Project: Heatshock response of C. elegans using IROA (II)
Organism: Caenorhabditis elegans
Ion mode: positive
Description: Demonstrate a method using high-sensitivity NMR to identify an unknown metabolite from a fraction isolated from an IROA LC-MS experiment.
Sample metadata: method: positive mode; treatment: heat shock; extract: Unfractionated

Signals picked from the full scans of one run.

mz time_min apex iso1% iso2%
393.1178 4.37 1.2e6 - -
173.0812 4.37 6.4e5 - -
267.1327 4.37 5.6e5 - -
155.0704 4.37 5.6e5 - -
138.0551 4.39 2.5e6 - -
145.0785 4.39 2.3e6 - -
380.0741 4.39 2.1e6 - -
381.0776 4.39 1.3e6 - -
136.1122 4.39 8.9e5 - -
144.0752 4.39 8.8e5 - -
139.0584 4.39 7.5e5 - -
227.0891 4.39 6.5e5 - -
126.0646 4.39 5.8e5 - -
81.5206 4.41 5.7e6 - -
110.5218 4.41 2.2e6 - -
128.0546 4.41 6.5e5 - -
99.0138 4.41 5.9e5 - -
151.0354 4.43 8.1e5 - -
284.2067 4.45 8.6e6 14 -
165.1123 4.45 4.8e6 - -
187.0939 4.45 1.5e6 - -
143.0397 4.45 1.1e6 - -
210.1701 4.45 1.1e6 - -
182.1389 4.45 9.9e5 - -
139.1231 4.45 8.0e5 - -
172.9774 4.45 5.7e5 - -
180.1596 4.45 5.5e5 - -
197.0785 4.47 4.2e6 - -
139.0754 4.47 3.8e6 - -
277.1048 4.47 2.1e6 - -
243.0265 4.47 1.4e6 25 -
249.0465 4.47 1.1e6 - -
98.9843 4.47 9.8e5 - -
111.0805 4.47 8.9e5 - -
248.0432 4.47 7.3e5 - -
246.1445 4.47 6.6e5 - -
131.9743 4.47 6.2e5 - -
235.1078 4.47 6.1e5 - -
113.0967 4.47 6.0e5 - -
107.0492 4.48 5.8e6 - -
89.5068 4.48 5.1e6 - -
306.1236 4.48 4.9e6 - -
136.0619 4.48 4.0e6 - -
141.0786 4.48 3.5e6 - -
140.1435 4.48 2.7e6 10 -
305.1203 4.48 2.4e6 - -
137.0651 4.48 1.1e6 - -
140.0752 4.48 1.1e6 - -
176.0741 4.50 4.0e6 - -
179.0842 4.50 3.2e6 - -
115.0391 4.50 2.3e6 - -
241.1047 4.50 1.8e6 - -
183.1019 4.50 1.5e6 - -
100.1121 4.50 1.2e6 - -
119.0525 4.50 8.9e5 - -
105.1007 4.52 2.8e6 - -
275.1102 4.52 2.2e6 - -
99.0805 4.52 1.6e6 - -
253.1283 4.52 1.2e6 - -
241.1546 4.52 1.1e6 - -
270.1548 4.52 9.9e5 - -
229.1547 4.52 8.9e5 - -
103.0940 4.52 7.9e5 - -
113.0598 4.56 7.2e6 6 -
115.0754 4.56 5.7e6 - -
413.1415 4.56 4.8e6 - -
85.0648 4.56 4.2e6 - -
414.1450 4.56 3.6e6 - -
126.0389 4.56 3.1e6 - -
427.1887 4.56 2.9e6 - -
327.1486 4.56 2.2e6 - -
329.1552 4.56 1.4e6 - -
140.0683 4.56 1.3e6 - -
114.0661 4.56 1.1e6 - -
227.1754 4.56 1.0e6 - -
116.0786 4.56 1.0e6 - -
231.1202 4.56 9.7e5 - -
243.0840 4.56 9.6e5 - -
203.0915 4.56 7.7e5 - -
225.1098 4.56 5.9e5 - -
151.1345 4.58 5.7e6 - -
147.1210 4.58 4.0e6 17 -
91.1133 4.58 1.7e6 - -
86.0965 4.58 1.7e6 - -
150.1311 4.58 1.5e6 - -
134.0364 4.58 9.8e5 - -
242.0111 4.58 9.0e5 - -
90.1099 4.58 6.3e5 - -
86.0601 4.58 5.5e5 - -
301.1258 4.60 2.5e6 - -
302.1291 4.60 1.3e6 - -
243.0265 4.62 8.4e6 29 -
183.1018 4.62 8.2e6 - -
249.0466 4.62 7.0e6 - -
98.9843 4.62 5.9e6 - -
248.0432 4.62 4.9e6 - -
241.1046 4.62 4.8e6 - -
89.0598 4.62 3.3e6 - -
149.0809 4.62 2.9e6 - -
117.0547 4.62 2.9e6 - -
117.0911 4.62 2.8e6 - -
154.0976 4.62 2.4e6 - -
247.0400 4.62 2.2e6 - -
152.1282 4.62 2.0e6 - -
187.1268 4.62 1.6e6 - -
140.0108 4.62 1.4e6 - -
246.0365 4.62 1.4e6 - -
151.0699 4.62 8.7e5 - -
102.0452 4.62 7.6e5 - -
381.0775 4.63 8.7e6 34 -
393.1177 4.63 8.6e6 - -
139.0584 4.63 8.0e6 19 -
126.0646 4.63 7.1e6 - -
391.1110 4.63 4.5e6 - -
390.1077 4.63 2.2e6 - -
220.1444 4.63 2.1e6 - -
227.1680 4.63 2.1e6 - -
143.0716 4.63 1.8e6 - -
73.0649 4.63 1.7e6 - -
389.1042 4.63 1.5e6 - -
122.0512 4.63 1.2e6 - -
125.0615 4.63 1.2e6 - -
403.0593 4.63 7.0e5 - -
97.0285 4.63 6.8e5 - -
212.1208 4.65 8.4e6 - -
159.0918 4.65 7.8e6 - -
146.0601 4.65 6.8e6 - -
260.1111 4.65 5.3e6 - -
169.1253 4.65 5.0e6 - -
499.1478 4.65 4.8e6 - -
500.1513 4.65 4.6e6 - -
595.2014 4.65 4.5e6 - -
259.6094 4.65 4.3e6 - -
211.1173 4.65 4.0e6 - -
260.6128 4.65 3.9e6 - -
118.0652 4.65 3.8e6 - -
168.1219 4.65 3.7e6 - -
132.0808 4.65 3.7e6 - -
195.0942 4.65 3.6e6 - -
160.0952 4.65 3.5e6 - -
237.1234 4.65 3.4e6 - -
585.1678 4.65 3.2e6 - -
246.1535 4.65 3.2e6 - -
147.0634 4.65 3.2e6 - -
155.0903 4.65 3.1e6 - -
327.1485 4.65 3.0e6 32 -
259.1076 4.65 2.9e6 - -
192.0841 4.65 2.9e6 - -
126.0921 4.65 2.6e6 - -
144.0809 4.65 2.6e6 - -
329.1551 4.65 2.2e6 - -
218.1382 4.65 2.1e6 - -
519.2148 4.65 2.1e6 - -
154.0870 4.65 2.0e6 - -
139.0951 4.65 1.9e6 - -
130.0651 4.65 1.9e6 - -
140.1076 4.65 1.8e6 - -
258.6060 4.65 1.7e6 - -
167.1186 4.65 1.2e6 - -
201.1119 4.65 1.1e6 - -
131.0693 4.65 1.0e6 - -
402.0562 4.65 9.7e5 - -
161.0987 4.65 9.4e5 - -
160.0758 4.65 7.7e5 - -
155.0703 4.65 7.6e5 - -
415.0995 4.65 6.3e5 - -
414.0961 4.65 5.4e5 - -
299.0808 4.67 6.7e6 - -
164.0457 4.67 6.0e6 - -
300.0843 4.67 5.5e6 - -
168.0592 4.67 5.1e6 - -
122.0997 4.67 8.1e5 - -
143.1068 4.67 7.0e5 - -
578.3179 4.67 6.4e5 92 -
89.5067 4.69 4.5e6 - -
328.2329 4.69 2.8e6 - -
226.1437 4.69 9.0e5 - -
301.1112 4.71 2.0e6 32 -
313.1513 4.71 1.6e6 - -
312.1481 4.71 1.6e6 - -
311.1447 4.71 1.0e6 - -
266.1366 4.71 9.3e5 - -
293.1909 4.73 1.7e6 - -
231.1704 4.73 5.8e5 - -
231.1203 4.74 1.6e6 - -
254.1962 4.74 8.8e5 - -
209.1385 4.76 5.9e6 9 -
226.1649 4.76 1.9e6 - -
149.0809 4.76 1.8e6 - -
171.0627 4.76 1.7e6 - -
123.0488 4.76 9.5e5 - -
178.0863 4.78 2.9e6 - -
119.0492 4.78 1.1e6 - -
293.1340 4.80 6.2e6 - -
292.1307 4.80 3.3e6 - -
291.1273 4.80 1.5e6 - -
264.0866 4.80 1.5e6 - -
140.0682 4.80 1.3e6 - -
215.0485 4.80 9.3e5 - -
265.0900 4.80 9.0e5 - -
